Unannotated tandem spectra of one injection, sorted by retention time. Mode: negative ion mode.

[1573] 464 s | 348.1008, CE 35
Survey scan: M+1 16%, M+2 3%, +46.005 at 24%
mass;I
304.0896;0.808
207.0370;1.000

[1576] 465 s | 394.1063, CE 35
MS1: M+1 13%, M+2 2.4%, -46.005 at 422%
mass;I
376.8637;0.136
350.5131;0.228
347.8888;1.000
316.0831;0.575

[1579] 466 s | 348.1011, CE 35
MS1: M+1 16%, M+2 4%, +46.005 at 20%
mass;I
304.0797;0.820
207.0276;1.000

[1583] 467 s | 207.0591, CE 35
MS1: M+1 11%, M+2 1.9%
mass;I
189.0689;0.083
173.0485;1.000
163.0018;0.208
161.1156;0.462
134.0636;0.043
74.0220;0.405

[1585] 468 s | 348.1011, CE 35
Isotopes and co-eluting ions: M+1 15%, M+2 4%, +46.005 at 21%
mass;I
304.0520;0.762
207.0909;1.000

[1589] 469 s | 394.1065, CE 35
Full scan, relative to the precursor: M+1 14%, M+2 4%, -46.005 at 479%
mass;I
347.8006;1.000

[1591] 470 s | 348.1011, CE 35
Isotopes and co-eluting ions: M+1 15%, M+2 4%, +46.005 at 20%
mass;I
304.0746;0.833
207.0494;1.000

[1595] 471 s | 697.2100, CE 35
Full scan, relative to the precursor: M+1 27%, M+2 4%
mass;I
639.0373;0.063
592.5854;0.143
579.2015;0.046
556.0528;0.044
540.9866;0.120
441.1793;0.044
347.8328;1.000
304.1429;0.254
207.1629;0.344

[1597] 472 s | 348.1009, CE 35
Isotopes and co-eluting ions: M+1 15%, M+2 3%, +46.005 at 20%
mass;I
304.0370;0.884
207.0443;1.000

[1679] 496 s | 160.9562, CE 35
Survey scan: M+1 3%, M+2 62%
mass;I
143.0880;0.143
131.0940;0.546
125.0041;1.000
116.9747;0.055
98.9506;0.052
97.0654;0.243
89.0595;0.147
84.9890;0.083

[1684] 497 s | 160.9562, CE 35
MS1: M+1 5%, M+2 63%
mass;I
143.0956;0.216
133.1175;0.043
131.0727;0.878
125.0509;1.000
117.0578;0.158
101.0426;0.090
98.9958;0.054
96.9336;0.152
88.9950;0.201
87.1048;0.046
85.0594;0.293
72.9201;0.082

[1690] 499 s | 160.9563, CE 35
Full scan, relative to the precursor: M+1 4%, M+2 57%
mass;I
143.1062;0.148
132.8468;0.053
131.0495;0.589
124.9538;1.000
116.8991;0.058
113.0859;0.073
100.9308;0.065
97.1004;0.238
89.0738;0.234

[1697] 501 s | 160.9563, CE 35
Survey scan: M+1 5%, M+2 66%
mass;I
143.1228;0.179
133.0109;0.072
131.0613;0.501
125.0748;1.000
112.9624;0.109
99.0874;0.074
96.9827;0.183
88.9422;0.277
85.0705;0.206
83.0628;0.047
70.9241;0.078
59.0240;0.051

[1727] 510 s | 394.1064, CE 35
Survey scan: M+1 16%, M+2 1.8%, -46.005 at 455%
mass;I
347.7683;1.000

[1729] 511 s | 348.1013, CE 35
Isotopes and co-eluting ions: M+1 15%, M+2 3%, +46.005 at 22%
mass;I
304.0468;0.807
207.0594;1.000

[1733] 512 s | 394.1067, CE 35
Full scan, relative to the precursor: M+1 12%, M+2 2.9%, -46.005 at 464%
mass;I
347.8425;1.000
308.8448;0.331
264.9617;0.139
174.0312;0.084

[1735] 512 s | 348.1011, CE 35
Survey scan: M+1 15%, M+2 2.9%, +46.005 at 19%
mass;I
304.0377;0.855
207.0780;1.000

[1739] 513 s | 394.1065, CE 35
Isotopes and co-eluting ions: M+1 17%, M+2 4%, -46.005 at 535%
mass;I
347.8139;1.000
322.7379;0.376
284.9446;0.399

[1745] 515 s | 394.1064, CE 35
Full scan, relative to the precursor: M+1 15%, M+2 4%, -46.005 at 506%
mass;I
347.9915;0.478
347.0725;1.000
335.0733;0.505
207.0765;0.310
205.7961;0.206
170.9401;0.207

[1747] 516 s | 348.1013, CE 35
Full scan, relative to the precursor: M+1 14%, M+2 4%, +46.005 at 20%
mass;I
304.0858;0.800
207.0773;1.000

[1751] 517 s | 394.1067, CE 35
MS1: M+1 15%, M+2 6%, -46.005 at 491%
mass;I
360.1708;0.097
347.8156;1.000

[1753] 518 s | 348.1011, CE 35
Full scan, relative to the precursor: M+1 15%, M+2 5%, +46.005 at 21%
mass;I
304.1853;0.797
207.0673;1.000

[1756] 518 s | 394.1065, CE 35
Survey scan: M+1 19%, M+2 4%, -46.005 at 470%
mass;I
348.0323;1.000
191.8714;0.073

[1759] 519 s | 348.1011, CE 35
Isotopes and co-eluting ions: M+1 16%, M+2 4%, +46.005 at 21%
mass;I
304.1193;0.837
207.0731;1.000

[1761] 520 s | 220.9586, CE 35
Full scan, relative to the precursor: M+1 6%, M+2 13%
mass;I
162.9795;1.000

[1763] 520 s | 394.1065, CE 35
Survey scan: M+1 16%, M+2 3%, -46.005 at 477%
mass;I
349.9734;0.223
347.7974;1.000
333.0518;0.413
316.2986;0.102

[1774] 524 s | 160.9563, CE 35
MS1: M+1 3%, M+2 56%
mass;I
142.9346;0.131
131.0393;0.418
125.0286;1.000
117.1032;0.048
97.0641;0.162
89.0282;0.228
84.9746;0.325
83.1006;0.073
71.0711;0.056

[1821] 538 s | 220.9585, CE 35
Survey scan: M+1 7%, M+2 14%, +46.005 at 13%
mass;I
162.9657;1.000

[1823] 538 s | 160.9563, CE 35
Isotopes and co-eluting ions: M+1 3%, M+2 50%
mass;I
143.1423;0.128
141.0278;0.053
133.0740;0.055
131.1079;0.558
125.0433;1.000
113.0640;0.076
101.0177;0.080
99.1340;0.066
97.0453;0.293
88.9826;0.147
85.1119;0.166
83.0882;0.044
72.9305;0.051
58.9974;0.045

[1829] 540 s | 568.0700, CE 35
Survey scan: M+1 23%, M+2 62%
mass;I
347.8350;1.000
347.2028;0.047
304.1563;0.391
218.9584;0.055
207.0480;0.361

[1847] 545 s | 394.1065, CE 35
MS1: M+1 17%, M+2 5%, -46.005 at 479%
mass;I
351.2444;0.168
348.8434;0.167
348.1626;1.000
319.9596;0.167

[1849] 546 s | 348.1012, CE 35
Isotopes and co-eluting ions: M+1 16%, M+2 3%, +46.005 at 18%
mass;I
304.0676;0.790
207.0268;1.000

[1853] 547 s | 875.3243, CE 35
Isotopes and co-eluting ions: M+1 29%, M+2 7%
mass;I
828.7259;0.422
828.0055;0.128
728.4085;0.088
727.6365;1.000
710.0260;0.831
668.0842;0.345
524.4241;0.044

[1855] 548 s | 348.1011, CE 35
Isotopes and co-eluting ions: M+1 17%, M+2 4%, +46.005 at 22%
mass;I
304.0927;0.854
207.0459;1.000

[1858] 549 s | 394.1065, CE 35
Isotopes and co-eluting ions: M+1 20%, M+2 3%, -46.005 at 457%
mass;I
374.0666;0.308
350.8383;0.235
347.9816;1.000
220.8150;0.478

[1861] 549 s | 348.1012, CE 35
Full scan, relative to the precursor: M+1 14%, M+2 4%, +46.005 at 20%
mass;I
304.0538;0.828
207.0519;1.000

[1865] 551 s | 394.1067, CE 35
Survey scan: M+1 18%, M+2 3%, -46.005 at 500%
mass;I
347.8846;1.000
316.0926;0.054
206.5467;0.143

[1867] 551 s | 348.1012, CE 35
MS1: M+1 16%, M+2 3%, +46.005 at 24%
mass;I
304.0800;0.812
207.1095;1.000

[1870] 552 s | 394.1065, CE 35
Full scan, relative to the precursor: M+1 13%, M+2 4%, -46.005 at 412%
mass;I
377.3745;0.125
350.9410;0.125
347.8325;1.000
325.3265;0.219
171.1626;0.219

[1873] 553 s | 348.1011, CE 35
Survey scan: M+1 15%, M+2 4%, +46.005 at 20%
mass;I
304.0312;0.785
207.0540;1.000

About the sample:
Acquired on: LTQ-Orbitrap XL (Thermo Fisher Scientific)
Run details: a blank or control run
Title: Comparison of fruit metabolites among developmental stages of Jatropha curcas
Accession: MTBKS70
